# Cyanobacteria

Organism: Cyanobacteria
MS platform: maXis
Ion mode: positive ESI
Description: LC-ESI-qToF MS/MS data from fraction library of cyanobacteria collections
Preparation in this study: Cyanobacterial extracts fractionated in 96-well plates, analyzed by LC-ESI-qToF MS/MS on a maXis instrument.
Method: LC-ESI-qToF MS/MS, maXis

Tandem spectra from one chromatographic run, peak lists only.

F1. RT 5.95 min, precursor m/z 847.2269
(285.1017;16) (286.1013;7) (395.0708;6) (397.0690;28) (398.0645;12) (399.0692;11) (431.0444;19) (432.0513;11) (433.0447;100) (434.0477;42) (434.2186;6) (435.0431;68) (436.0436;22) (437.0382;23).

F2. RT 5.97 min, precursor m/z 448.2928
(179.0770;6) (179.9970;6) (227.0454;7) (263.1216;6) (302.0364;6) (304.8514;6) (329.1149;7) (337.0437;6) (351.1899;6) (357.1939;7) (410.2664;8) (417.7876;7) (430.3981;7) (446.2419;100).

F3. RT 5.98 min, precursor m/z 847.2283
(263.1176;10) (285.1010;22) (395.0669;20) (396.0720;10) (397.0675;21) (398.0702;10) (399.0660;16) (431.0476;22) (432.0523;12) (433.0440;100) (434.0482;32) (435.0416;75) (436.0458;25) (437.0400;14).

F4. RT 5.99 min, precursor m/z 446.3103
(155.1111;42) (161.0948;67) (288.1339;45) (296.2233;40) (344.9084;38) (357.8529;51) (362.8776;50) (363.4085;38) (366.2291;44) (379.1881;44) (407.2506;39) (410.0588;48) (410.2645;60) (444.3063;100).

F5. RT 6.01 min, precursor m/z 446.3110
(116.9807;40) (133.1014;35) (203.0507;34) (215.0340;37) (286.1645;35) (304.3101;37) (322.2306;34) (336.1825;39) (339.9074;35) (358.6779;33) (364.7301;42) (410.2661;63) (411.2715;45) (444.3156;100).

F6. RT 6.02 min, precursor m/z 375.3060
(119.0823;56) (133.0977;74) (155.0839;58) (171.0465;100) (270.9236;100) (278.2113;57) (295.1624;58) (301.1339;74) (341.1781;66) (342.2413;61) (372.2061;55) (372.3636;58) (372.7169;66) (373.2310;88).

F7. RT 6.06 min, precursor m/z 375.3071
(182.0483;36) (197.0383;40) (205.0890;36) (236.9422;42) (241.1886;37) (249.1013;54) (257.0878;39) (268.9453;38) (269.1386;43) (269.9154;35) (296.1239;37) (315.1551;40) (373.2360;100) (373.2933;36).

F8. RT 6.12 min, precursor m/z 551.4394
(143.0620;100) (152.0109;53) (191.9700;42) (192.9695;36) (199.0951;41) (276.1433;39) (287.1445;37) (335.1792;36) (340.9864;41) (348.0900;34) (375.0175;37) (399.3486;39) (458.1645;34) (473.1348;35).

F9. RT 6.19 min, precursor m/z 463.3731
(134.0948;34) (156.0713;15) (178.9983;25) (188.0514;25) (206.9938;17) (219.0918;100) (220.0988;20) (242.9698;57) (244.9710;34) (257.1031;16) (298.9345;15) (420.2312;16) (449.5487;15) (461.0566;18).

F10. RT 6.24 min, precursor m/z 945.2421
(389.1069;5) (447.0661;62) (448.0695;17) (449.0627;38) (450.0664;16) (451.0595;11) (452.0607;4) (483.0426;90) (484.0455;25) (485.0397;100) (486.0428;21) (487.0359;32) (488.0364;7) (489.0308;4).

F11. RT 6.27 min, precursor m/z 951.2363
(390.1160;6) (447.0659;37) (448.0688;15) (449.0633;88) (450.0645;18) (451.0618;31) (452.0634;9) (483.0439;20) (484.0451;11) (485.0394;100) (486.0432;37) (487.0387;80) (488.0408;26) (489.0373;16).

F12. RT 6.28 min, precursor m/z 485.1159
(134.0926;10) (178.9997;14) (188.0532;10) (206.9985;11) (268.1292;6) (419.2789;9) (426.0906;7) (427.0831;11) (447.0665;100) (448.0659;23) (449.0638;54) (450.0620;11) (451.0591;13) (483.0414;41).

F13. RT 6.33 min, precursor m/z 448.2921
(152.1035;36) (167.9762;41) (177.1067;44) (262.9543;34) (281.1803;48) (291.1349;39) (323.1709;36) (337.2380;36) (357.9698;33) (385.8481;33) (398.7650;36) (434.4879;36) (438.4836;39) (446.2426;100).

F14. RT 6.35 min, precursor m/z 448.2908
(166.0010;34) (269.1608;47) (302.1683;41) (303.0338;33) (319.2260;41) (322.2163;41) (325.1990;41) (335.1662;36) (337.2342;36) (379.3897;34) (395.3386;35) (430.6631;40) (438.3918;41) (446.2383;100).

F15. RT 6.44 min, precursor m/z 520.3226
(181.0586;100) (186.1118;83) (347.1885;85) (365.0452;88) (383.2171;83) (412.0960;88) (446.2853;76) (458.8478;81) (481.3259;76) (481.3914;75) (485.8863;78) (498.8203;92) (517.3705;100) (518.3776;90).

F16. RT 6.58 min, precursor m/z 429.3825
(182.0509;45) (227.1296;53) (255.2054;45) (276.9611;58) (289.0602;56) (294.9366;51) (331.2211;100) (343.2175;47) (380.8911;49) (387.2132;51) (390.8363;46) (393.0703;51) (394.2313;58) (409.0316;46).

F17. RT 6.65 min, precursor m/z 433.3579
(215.0833;47) (222.0474;49) (236.9329;56) (247.1655;51) (259.1435;49) (273.8366;61) (293.1365;72) (352.9152;51) (359.3713;52) (359.8959;58) (383.8056;54) (387.9770;54) (430.2069;100) (431.2926;67).

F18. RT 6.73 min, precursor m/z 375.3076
(133.0997;13) (135.9086;11) (169.1022;12) (220.9441;10) (249.1434;13) (263.1173;10) (263.2021;10) (277.1395;13) (279.9095;11) (291.1036;11) (297.2379;100) (319.1115;12) (332.9420;10) (373.2392;11).

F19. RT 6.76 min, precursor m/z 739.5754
(185.0946;40) (298.2569;44) (338.2278;39) (375.2478;59) (389.2624;71) (457.3290;38) (465.2927;42) (469.2932;36) (550.2169;35) (592.8247;38) (612.3715;100) (626.3708;99) (627.3784;86) (677.6837;38).

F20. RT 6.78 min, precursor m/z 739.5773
(221.1078;10) (288.1524;23) (389.2680;12) (390.2753;12) (430.4964;13) (530.3313;12) (612.3674;13) (621.0047;11) (625.3966;10) (626.3751;100) (627.3833;26) (628.3792;17) (639.3997;23) (671.2527;10).

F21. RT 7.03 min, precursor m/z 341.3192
(109.0056;23) (135.0531;25) (183.0966;27) (229.0998;21) (233.1662;28) (256.1008;22) (266.9138;24) (298.8918;27) (307.2615;23) (308.6803;32) (308.9247;27) (323.2255;21) (339.1347;26) (339.2480;100).

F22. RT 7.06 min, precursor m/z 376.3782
(140.0526;81) (177.1079;71) (192.9960;87) (226.9511;69) (245.0377;75) (255.1145;71) (259.0778;74) (292.9283;88) (297.2404;74) (302.2248;69) (329.2464;75) (335.9026;78) (350.0475;75) (374.2517;100).

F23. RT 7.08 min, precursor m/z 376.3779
(159.0408;73) (180.0066;93) (208.1149;87) (218.9637;73) (224.1118;75) (230.9017;75) (246.1325;82) (272.8543;77) (313.0630;100) (335.2173;78) (349.8949;80) (354.2827;73) (374.2025;87) (376.3804;88).

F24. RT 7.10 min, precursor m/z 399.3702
(135.0045;58) (197.0870;73) (259.1577;62) (262.1136;62) (278.0231;53) (289.2092;100) (290.8370;69) (291.0781;54) (315.1676;63) (337.1985;57) (337.3300;54) (369.2116;77) (376.8672;65) (377.0913;54).

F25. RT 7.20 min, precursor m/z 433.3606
(202.9670;44) (221.0625;46) (226.9463;100) (232.0099;40) (275.7120;47) (281.2516;44) (324.2318;47) (333.2054;45) (339.8242;42) (365.8723;46) (372.8482;40) (409.4878;44) (413.1769;50) (431.2758;44).

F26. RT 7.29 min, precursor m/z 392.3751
(165.1133;19) (177.1247;29) (178.1131;22) (192.1353;25) (220.1694;37) (221.1712;100) (223.1838;13) (236.1692;24) (250.1740;35) (290.2058;29) (291.2260;15) (374.3022;39) (375.3054;21) (390.2682;16).

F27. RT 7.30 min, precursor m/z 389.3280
(94.0249;19) (117.0678;20) (149.0187;19) (150.0945;21) (164.1069;18) (178.1165;59) (220.1663;30) (221.1736;100) (236.1588;92) (249.2003;22) (250.1746;59) (276.1929;30) (290.2076;49) (374.3011;90).

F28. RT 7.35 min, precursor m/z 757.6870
(194.1199;8) (217.0980;7) (248.1259;7) (258.1278;7) (262.1767;16) (262.2110;7) (284.9622;7) (299.3331;7) (388.2437;100) (389.2460;30) (390.2493;10) (392.3104;42) (393.3144;16) (481.3936;7).

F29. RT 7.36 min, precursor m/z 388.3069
(107.0531;8) (134.0975;9) (149.0225;14) (176.1005;12) (194.1157;19) (220.1582;8) (242.2152;10) (250.1788;12) (261.1724;10) (262.1759;100) (288.7236;8) (302.2114;9) (304.2873;8) (374.3060;19).

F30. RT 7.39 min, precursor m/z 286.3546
(113.0547;62) (169.8343;66) (172.0617;73) (199.0252;51) (199.8008;53) (220.9326;65) (224.0550;52) (232.9473;61) (247.0855;53) (266.2507;57) (271.2194;58) (282.7318;53) (284.2820;100) (284.3302;72).

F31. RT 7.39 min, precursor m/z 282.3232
(122.1059;93) (132.9588;85) (139.8429;95) (150.0922;82) (156.1407;93) (181.1564;84) (184.1689;75) (185.1154;71) (190.1010;100) (198.1978;78) (199.1066;91) (242.9237;71) (262.8906;78) (263.2715;80).

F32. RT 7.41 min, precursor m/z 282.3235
(73.0688;48) (95.0817;51) (142.1189;58) (156.1377;85) (163.0259;47) (170.0731;52) (177.1635;100) (178.9294;45) (226.2155;57) (236.1220;67) (237.1151;70) (255.9989;48) (261.1222;49) (280.1810;47).

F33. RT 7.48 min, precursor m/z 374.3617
(121.9588;58) (139.0511;48) (144.9815;100) (145.9810;55) (166.9705;62) (180.9505;57) (229.2145;49) (262.1720;52) (277.1349;48) (281.0715;53) (292.2953;62) (315.2396;47) (338.2450;50) (344.6664;50).

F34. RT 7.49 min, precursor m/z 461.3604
(163.0210;66) (179.0388;72) (223.0645;89) (229.2170;69) (345.2683;69) (349.2105;66) (375.3132;67) (386.1971;66) (390.2832;100) (393.3164;80) (414.1343;66) (458.1579;78) (458.3061;77) (459.2332;69).

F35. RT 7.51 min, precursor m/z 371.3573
(121.9631;25) (162.9836;29) (258.2744;26) (273.1470;26) (279.2591;36) (289.1258;25) (329.1851;26) (337.1951;25) (351.1915;28) (358.0498;30) (369.2046;56) (369.2574;100) (369.2891;80) (369.4255;27).

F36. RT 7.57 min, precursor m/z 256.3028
(56.9314;56) (101.9531;51) (113.0615;52) (133.0717;51) (147.1136;43) (170.0087;44) (180.0951;48) (185.0672;43) (195.1729;51) (195.9104;100) (213.8089;50) (214.9161;51) (217.1949;45) (236.9411;49).

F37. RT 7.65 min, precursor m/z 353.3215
(142.1547;80) (161.1261;23) (210.1833;24) (235.2088;22) (240.0730;22) (246.8673;23) (251.1933;23) (267.1582;45) (278.3260;25) (299.1576;32) (308.7300;23) (318.9043;25) (335.2950;100) (347.4022;27).

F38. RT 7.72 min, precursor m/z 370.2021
(140.9608;11) (189.1583;14) (282.1273;17) (300.1386;12) (310.1225;69) (311.1187;18) (312.1410;21) (329.1633;12) (338.1145;100) (339.1208;39) (340.1229;21) (340.1836;12) (347.0193;12) (350.2671;11).

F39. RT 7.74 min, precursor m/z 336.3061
(150.0878;6) (151.0937;7) (151.1426;6) (152.1073;9) (166.1741;6) (195.0901;16) (212.8201;6) (222.1528;7) (224.1276;100) (225.1295;23) (272.8774;6) (294.9024;8) (297.7404;8) (300.0801;7).

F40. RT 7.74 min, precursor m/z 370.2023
(187.0213;18) (200.9927;17) (204.0829;17) (221.0862;26) (235.1061;16) (259.9435;16) (283.1069;14) (310.1202;100) (311.1213;38) (312.1254;15) (312.9820;17) (324.9704;22) (338.1167;85) (339.1193;35).

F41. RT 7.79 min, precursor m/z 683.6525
(166.0969;3) (220.1960;4) (220.9348;3) (250.9702;4) (263.1293;3) (351.2471;14) (352.2541;6) (353.2650;100) (354.2685;20) (355.2748;5) (359.8516;3) (365.2553;3) (404.1124;3) (635.1819;3).

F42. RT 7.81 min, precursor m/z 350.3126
(125.0972;23) (149.0140;22) (191.1725;23) (229.0634;21) (231.1421;21) (239.2341;23) (249.1454;100) (250.1449;36) (277.1742;23) (295.1955;34) (313.2105;22) (313.2795;35) (331.2642;30) (332.2066;24).

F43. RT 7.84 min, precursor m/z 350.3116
(106.0340;28) (130.0514;34) (173.2097;28) (185.9314;32) (197.0759;30) (209.1430;29) (221.1216;35) (231.1406;33) (249.1428;100) (251.1533;38) (303.1800;28) (313.2635;32) (316.7073;34) (336.2929;33).

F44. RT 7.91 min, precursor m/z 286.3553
(125.0911;43) (164.9021;45) (172.1460;63) (220.9400;56) (240.1349;57) (240.2676;43) (243.2331;45) (244.2355;49) (262.2468;42) (284.2952;100).

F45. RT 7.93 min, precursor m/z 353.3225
(143.1648;11) (151.0451;8) (151.9785;10) (177.0818;9) (180.1112;8) (220.1053;8) (221.1135;100) (222.0969;9) (245.0726;8) (249.1459;14) (277.1752;8) (289.1198;9) (333.2404;13) (351.2500;36).

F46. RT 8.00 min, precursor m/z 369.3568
(111.1226;54) (156.9468;63) (163.1528;62) (188.0239;63) (255.2477;55) (256.9005;55) (258.2740;55) (276.9952;53) (281.1844;90) (301.1839;55) (327.2341;78) (329.1846;60) (338.1143;100) (356.0825;65).

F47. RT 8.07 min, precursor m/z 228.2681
(100.9584;55) (102.9882;80) (117.0958;79) (117.9308;59) (128.9494;67) (145.9305;47) (154.1593;71) (163.9388;52) (167.9203;52) (175.1294;60) (177.0864;71) (185.1340;100) (187.9611;49) (210.2187;72).

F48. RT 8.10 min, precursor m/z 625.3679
(128.1225;6) (325.2699;100) (326.2734;15) (451.2125;14) (452.2255;9) (466.2381;8) (489.0283;7) (493.2506;6) (503.2397;8) (521.2535;12) (538.2626;20) (547.2349;10) (565.2476;10) (588.8063;6).

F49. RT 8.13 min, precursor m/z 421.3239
(153.0573;54) (171.0211;94) (227.1271;51) (282.1723;52) (287.2082;55) (288.9256;81) (289.7239;57) (301.0139;72) (304.8727;59) (325.2712;100) (340.1200;54) (417.2669;62) (419.2821;90) (419.3118;54).

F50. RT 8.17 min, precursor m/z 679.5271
(158.9677;50) (159.9579;65) (226.9476;85) (282.9055;55) (325.2353;53) (333.2373;63) (351.2804;58) (412.6866;56) (421.1388;63) (429.1404;58) (568.5845;69) (577.8472;57) (676.8924;55) (677.4435;100).

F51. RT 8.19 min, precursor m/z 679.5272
(195.9658;76) (228.9554;79) (277.1316;67) (348.2256;77) (376.3089;100) (395.1815;68) (398.8972;77) (410.1325;82) (459.2064;73) (584.7054;70) (621.3746;71) (677.1583;74) (677.4291;70) (677.4687;86).

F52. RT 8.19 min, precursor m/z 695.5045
(263.1284;91) (325.2721;83) (360.2300;83) (392.3106;70) (401.8839;100) (427.3624;73) (430.9120;71) (436.1747;73) (458.4305;70) (584.2146;71) (637.3207;80) (650.2374;70) (676.6871;83) (695.4975;89).

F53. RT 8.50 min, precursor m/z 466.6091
(133.0828;67) (238.9574;100) (257.0890;66) (304.8494;72) (321.2284;86) (326.8745;67) (339.2849;72) (351.8444;70) (367.4039;72) (394.8172;70) (398.2491;67) (418.8513;69) (432.2677;67) (460.2172;73).

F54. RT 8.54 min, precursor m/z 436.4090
(145.8389;12) (167.0602;10) (177.1341;10) (214.1782;53) (215.1868;14) (264.1957;10) (270.2421;100) (270.2910;11) (271.2461;24) (335.2132;11) (339.2882;15) (341.1530;12) (371.1630;10) (415.2216;15).

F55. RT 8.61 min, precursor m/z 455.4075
(144.0797;49) (176.1048;49) (180.1073;54) (209.1623;50) (215.9399;45) (232.9343;55) (265.8797;47) (280.3298;49) (281.7377;60) (414.8069;53) (415.3583;48) (428.4306;58) (452.3107;100) (453.2838;46).

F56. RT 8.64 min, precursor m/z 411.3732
(140.9604;92) (158.0380;100) (178.1179;72) (185.0663;80) (226.9505;85) (249.2105;71) (250.1728;66) (269.2135;77) (270.2398;69) (287.9114;67) (364.8099;67) (374.3477;74) (408.2792;79) (409.3858;69).

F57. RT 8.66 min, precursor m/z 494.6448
(120.8842;60) (189.1666;60) (226.9503;67) (229.0426;65) (288.9312;100) (292.8534;61) (344.7173;61) (369.2680;61) (378.8791;71) (383.2419;65) (428.3377;60) (451.8324;72) (475.3770;65) (492.6888;62).

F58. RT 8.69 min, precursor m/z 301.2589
(96.0877;11) (100.9907;13) (150.1336;15) (187.1711;11) (196.1784;14) (216.7870;12) (221.2234;12) (239.1606;15) (239.2297;11) (258.2476;100) (258.2841;20) (276.2625;22) (298.3108;12) (299.1587;11).

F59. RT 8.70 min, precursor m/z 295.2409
(97.0989;9) (111.0451;10) (142.1234;9) (159.1363;8) (160.1324;13) (215.2075;8) (219.1670;8) (239.2350;27) (243.0760;8) (249.1077;7) (256.8531;8) (257.2471;100) (267.1481;8) (275.2587;12).

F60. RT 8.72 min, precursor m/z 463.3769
(135.0553;74) (149.9776;93) (164.1049;77) (194.9637;87) (213.1364;75) (227.1038;85) (236.0069;87) (242.2979;87) (293.0233;100) (318.7504;93) (323.2180;75) (330.9202;92) (331.2642;80) (425.3316;75).

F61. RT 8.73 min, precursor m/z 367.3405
(113.9716;29) (137.0933;33) (149.1279;41) (184.8854;36) (195.1106;42) (214.9178;36) (279.0554;30) (284.1953;30) (298.3063;38) (301.2124;100) (308.9836;37) (313.2004;33) (346.9738;30) (365.3497;30).

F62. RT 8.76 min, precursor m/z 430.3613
(177.9770;10) (202.1164;10) (226.9482;29) (289.1416;9) (306.1981;11) (309.0814;11) (312.1434;9) (382.8275;16) (399.2134;12) (411.3710;10) (412.3632;9) (426.8175;10) (427.3376;100) (428.3390;45).

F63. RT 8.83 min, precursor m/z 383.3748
(157.0887;46) (161.1277;59) (177.1577;32) (233.2141;33) (296.2030;34) (313.2008;100) (314.2075;33) (325.1273;33) (330.3369;37) (331.2110;47) (335.0304;37) (363.2530;41) (381.2975;68) (381.3496;41).

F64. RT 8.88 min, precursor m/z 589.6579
(135.0508;8) (166.0587;10) (217.1182;8) (261.2864;9) (279.1994;8) (305.1729;12) (306.1367;9) (306.2751;100) (307.2802;24) (324.2820;9) (462.8383;9) (503.3791;8) (521.3390;8) (540.7237;9).

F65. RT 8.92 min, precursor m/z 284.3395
(97.1026;79) (102.0940;68) (127.8815;73) (128.8895;56) (133.9335;57) (163.1527;66) (187.0781;62) (192.8685;58) (213.1479;56) (241.1401;57) (247.2448;60) (264.1697;57) (264.2086;68) (282.2747;100).

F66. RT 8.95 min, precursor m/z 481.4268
(140.0644;72) (172.1141;72) (209.0856;57) (256.2953;84) (272.3353;74) (285.2844;69) (289.2071;66) (319.1774;75) (416.8339;79) (439.1343;66) (441.1239;100) (443.1433;84) (460.2986;72) (478.2105;75).

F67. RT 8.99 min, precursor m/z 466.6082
(149.0915;85) (155.0351;76) (226.9504;81) (228.2745;86) (242.2841;83) (275.1628;76) (365.9892;74) (381.3030;100) (383.8683;74) (413.2080;90) (421.3344;72) (432.3990;79) (436.3436;81) (463.3483;83).

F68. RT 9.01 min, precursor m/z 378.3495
(167.0393;84) (220.1573;76) (243.9355;66) (275.3345;58) (313.2170;69) (331.9631;74) (341.3032;100) (357.2809;74) (360.2551;58) (360.3193;79) (376.2569;50).

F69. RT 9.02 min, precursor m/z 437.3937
(131.9764;60) (140.0503;60) (184.8856;64) (194.9946;63) (281.1515;66) (293.1874;71) (310.1508;59) (315.0488;60) (369.1994;73) (380.2907;60) (397.1906;66) (403.2015;67) (435.2939;59) (435.3438;100).

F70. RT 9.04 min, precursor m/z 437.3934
(226.9483;77) (243.9364;74) (252.8787;82) (269.2145;68) (288.9231;95) (299.3052;90) (315.1725;68) (353.3060;71) (374.2106;76) (374.8653;69) (397.7296;86) (413.1206;69) (435.2650;71) (435.3223;100).

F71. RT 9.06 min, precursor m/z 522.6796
(224.9110;86) (268.2942;73) (288.9213;75) (382.3035;76) (385.2627;75) (398.7737;80) (443.2623;81) (456.8422;71) (495.8656;88) (508.1725;73) (519.8222;71) (519.8532;100) (520.3136;75) (521.1343;98).

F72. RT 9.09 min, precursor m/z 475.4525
(158.9654;91) (163.0258;87) (168.0616;80) (200.9545;76) (201.0095;100) (204.9506;73) (216.9069;73) (243.0385;96) (385.2233;76) (387.1475;78) (392.3218;71) (406.3481;76) (441.3933;78) (473.2139;73).

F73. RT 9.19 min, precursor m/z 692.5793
(152.0694;54) (223.0473;53) (241.1074;54) (286.9719;46) (332.1502;52) (361.2365;46) (362.9261;47) (381.2834;100) (385.2367;54) (484.8150;52) (485.0692;51) (492.8982;80) (510.9866;54) (606.2641;63).

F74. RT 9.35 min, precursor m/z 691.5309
(132.9841;65) (158.9657;77) (227.1368;65) (284.8976;59) (311.2995;100) (348.7525;87) (354.3160;60) (358.2452;68) (363.1778;62) (405.1974;69) (420.8941;65) (477.3311;88) (624.3734;65) (689.5163;63).

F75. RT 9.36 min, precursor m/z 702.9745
(184.0635;27) (226.9495;100) (294.9377;48) (303.2044;30) (317.1500;28) (357.2740;34) (362.7835;42) (367.2054;28) (418.8877;27) (430.9136;39) (659.3365;27) (661.3515;31) (665.4368;27) (700.4252;30).

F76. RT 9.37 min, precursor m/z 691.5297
(218.9277;76) (226.9547;79) (281.0072;66) (282.8953;82) (353.3049;79) (359.1908;66) (418.8790;68) (466.5351;84) (488.8651;68) (488.8959;82) (649.4033;74) (649.8801;69) (665.4359;73) (689.4019;100).

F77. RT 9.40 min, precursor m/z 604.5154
(158.9602;81) (165.0853;79) (210.1397;69) (235.1330;68) (252.8715;71) (376.8203;89) (420.2978;73) (466.8793;65) (471.3795;66) (493.8591;77) (494.2882;68) (517.7858;65) (539.0439;100) (564.3629;76).

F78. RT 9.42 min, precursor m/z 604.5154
(200.9473;50) (210.0128;51) (226.9417;53) (235.1299;50) (272.1343;49) (386.9121;51) (430.9150;51) (438.1834;57) (450.8083;57) (537.7048;50) (552.3211;58) (570.3845;55) (571.3450;52) (601.4175;100).

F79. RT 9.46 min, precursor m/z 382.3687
(146.1006;41) (174.9079;41) (178.2240;43) (199.1453;44) (246.8377;37) (283.9906;42) (310.3390;90) (337.8117;40) (355.3460;46) (362.2786;40) (366.3687;100) (367.3379;40) (367.3684;41) (376.1902;50).

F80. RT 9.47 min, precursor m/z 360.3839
(91.0555;27) (95.0833;25) (102.9375;39) (105.0681;100) (106.0746;35) (123.0950;25) (149.0258;46) (226.9440;41) (259.8590;27) (269.2133;26) (291.9233;25) (314.8567;33) (319.2757;28) (339.8596;28).

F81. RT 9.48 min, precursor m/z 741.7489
(131.1632;9) (165.0901;7) (226.9512;7) (238.7813;7) (349.1903;9) (355.2972;7) (378.2993;10) (382.3053;100) (383.3082;30) (385.2317;11) (387.1660;7) (400.2839;7) (483.2966;7) (620.7370;8).

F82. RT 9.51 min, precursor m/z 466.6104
(235.0718;15) (242.2092;17) (242.2896;15) (243.2894;15) (259.1091;15) (270.2429;41) (310.0832;15) (332.8158;18) (402.7887;16) (404.8203;20) (407.0175;16) (442.1664;16) (464.2441;15) (464.3685;100).

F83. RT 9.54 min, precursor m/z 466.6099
(241.3065;5) (242.2102;30) (243.2139;10) (244.2089;5) (262.9254;6) (270.2433;16) (271.2469;8) (293.0975;5) (423.3281;9) (424.3273;7) (438.3034;7) (463.3071;8) (464.2973;7) (464.3699;100).

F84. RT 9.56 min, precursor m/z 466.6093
(109.9589;5) (242.2059;29) (243.2160;8) (244.2182;6) (262.9157;7) (269.1479;7) (270.2407;29) (271.2526;6) (298.2757;7) (299.2761;7) (423.3169;8) (463.2989;15) (464.3030;9) (464.3670;100).

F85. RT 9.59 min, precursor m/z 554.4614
(148.9506;70) (194.2221;74) (226.9449;68) (284.9104;79) (287.1757;100) (296.8576;74) (321.8557;67) (492.3163;72) (501.2321;77) (551.3613;72) (551.6276;98) (551.8967;79) (552.3575;97) (552.6473;81).

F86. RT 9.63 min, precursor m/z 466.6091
(172.0090;31) (173.1960;37) (198.1832;50) (242.2894;32) (298.2718;51) (367.3125;30) (392.8175;30) (432.2787;35) (455.3317;29) (459.3280;30) (462.7937;32) (463.3003;53) (464.2971;89) (464.3710;100).

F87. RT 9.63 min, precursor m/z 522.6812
(184.8868;48) (185.8928;46) (249.9082;45) (264.1401;52) (292.8591;48) (304.9944;49) (320.8646;100) (327.2009;46) (388.8503;75) (413.3654;45) (467.8810;49) (496.1165;73) (520.4330;46) (520.6101;55).

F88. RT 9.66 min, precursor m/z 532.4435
(226.9525;77) (341.3362;75) (379.3118;85) (398.8837;77) (406.2026;100) (408.7778;88) (433.8692;87) (434.0350;77) (454.9413;79) (457.7684;75) (464.3521;71) (474.8549;83) (521.8552;73) (530.5748;100).

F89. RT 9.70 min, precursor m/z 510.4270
(138.1344;26) (193.0422;26) (205.1238;27) (254.2973;31) (254.9832;31) (306.8884;27) (372.1635;29) (373.2123;31) (376.8853;25) (422.9083;30) (473.3120;33) (499.3576;35) (507.3758;27) (508.5783;100).

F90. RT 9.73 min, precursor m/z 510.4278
(117.0890;11) (155.0869;15) (226.9482;11) (245.1301;14) (351.2048;10) (371.1617;10) (380.0093;10) (409.8120;13) (445.8180;10) (453.8207;13) (499.8331;11) (507.8723;15) (508.3630;23) (508.5787;100).

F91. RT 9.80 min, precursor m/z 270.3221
(151.1178;83) (185.8931;71) (230.9012;100) (250.2926;78) (252.2690;71).
